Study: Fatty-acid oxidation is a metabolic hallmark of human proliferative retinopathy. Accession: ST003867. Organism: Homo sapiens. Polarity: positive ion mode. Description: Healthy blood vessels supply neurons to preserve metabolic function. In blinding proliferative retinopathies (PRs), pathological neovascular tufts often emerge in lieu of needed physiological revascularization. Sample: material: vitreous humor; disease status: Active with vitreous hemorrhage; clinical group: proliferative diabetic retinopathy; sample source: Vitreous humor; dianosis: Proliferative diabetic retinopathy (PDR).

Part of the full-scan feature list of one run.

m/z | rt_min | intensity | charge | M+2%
74.096 | 11.73 | 3.3e6 | - | -
158.027 | 11.80 | 3.4e6 | - | -
74.096 | 11.83 | 3.4e6 | - | -
74.096 | 11.93 | 3.2e6 | - | -
74.096 | 11.96 | 3.4e6 | - | -
158.027 | 11.97 | 3.2e6 | - | -
74.096 | 12.01 | 3.2e6 | - | -
158.027 | 12.11 | 3.3e6 | - | -
74.096 | 12.16 | 3.4e6 | - | -
158.027 | 12.16 | 3.3e6 | - | -
158.027 | 12.32 | 3.3e6 | - | -
74.096 | 12.33 | 3.4e6 | - | -
74.096 | 12.37 | 3.2e6 | - | -
158.027 | 12.41 | 3.1e6 | - | -
74.096 | 12.47 | 3.4e6 | - | -
158.027 | 12.51 | 3.5e6 | - | -
74.096 | 12.54 | 3.1e6 | - | -
74.096 | 12.64 | 3.4e6 | - | -
198.185 | 12.64 | 2.8e6 | - | -
74.096 | 12.72 | 3.1e6 | - | -
158.027 | 12.74 | 2.8e6 | - | -
158.027 | 12.85 | 3.3e6 | - | -
74.096 | 12.87 | 3.2e6 | - | -
158.027 | 12.92 | 3.3e6 | - | -
158.027 | 12.96 | 3.7e6 | - | -
74.096 | 12.96 | 3.2e6 | - | -
74.096 | 13.00 | 3.2e6 | - | -
74.096 | 13.01 | 3.1e6 | - | -
74.096 | 13.07 | 3.3e6 | - | -
198.185 | 13.11 | 2.8e6 | - | -
214.089 | 13.14 | 2.0e7 | - | -
158.027 | 13.14 | 3.7e6 | - | -
158.027 | 13.17 | 3.1e6 | - | -
74.096 | 13.26 | 3.1e6 | - | -
158.027 | 13.27 | 3.7e6 | - | -
74.096 | 13.37 | 3.2e6 | - | -
158.027 | 13.41 | 3.4e6 | - | -
158.027 | 13.44 | 3.4e6 | - | -
74.096 | 13.52 | 3.0e6 | - | -
74.096 | 13.63 | 3.2e6 | - | -
158.027 | 13.67 | 3.6e6 | - | -
158.027 | 13.75 | 3.4e6 | - | -
74.096 | 13.87 | 3.2e6 | - | -
74.096 | 13.89 | 3.1e6 | - | -
158.027 | 13.96 | 3.1e6 | - | -
158.027 | 13.97 | 3.6e6 | - | -
74.096 | 14.15 | 3.1e6 | - | -
198.185 | 14.15 | 2.8e6 | - | -
74.096 | 14.16 | 3.2e6 | - | -
74.096 | 14.30 | 3.1e6 | - | -
158.027 | 14.32 | 3.4e6 | - | -
74.096 | 14.37 | 3.0e6 | - | -
158.027 | 14.50 | 3.6e6 | - | -
74.096 | 14.50 | 3.2e6 | - | -
74.096 | 14.64 | 3.0e6 | - | -
158.027 | 14.64 | 3.6e6 | - | -
74.096 | 14.73 | 3.1e6 | - | -
158.027 | 14.78 | 3.4e6 | - | -
141.959 | 14.83 | 2.0e6 | - | -
158.027 | 15.05 | 3.6e6 | - | -
74.096 | 15.08 | 3.1e6 | - | -
74.096 | 15.10 | 2.9e6 | - | -
141.959 | 15.13 | 1.9e6 | - | -
141.959 | 15.18 | 1.9e6 | - | -
141.958 | 15.23 | 2.0e6 | - | -
74.096 | 15.25 | 3.0e6 | - | -
74.096 | 15.26 | 2.9e6 | - | -
158.027 | 15.37 | 3.5e6 | - | -
158.027 | 15.40 | 3.5e6 | - | -
74.096 | 15.52 | 2.9e6 | - | -
141.959 | 15.60 | 2.1e6 | - | -
182.985 | 15.61 | 2.1e6 | - | -
158.027 | 15.64 | 3.0e6 | - | -
158.027 | 15.71 | 3.7e6 | - | -
141.959 | 15.76 | 2.1e6 | - | -
141.959 | 15.82 | 2.1e6 | - | -
74.096 | 15.85 | 2.9e6 | - | -
74.096 | 15.87 | 2.9e6 | - | -
74.096 | 15.93 | 2.9e6 | - | -
158.027 | 15.96 | 3.4e6 | - | -
74.096 | 15.99 | 2.8e6 | - | -
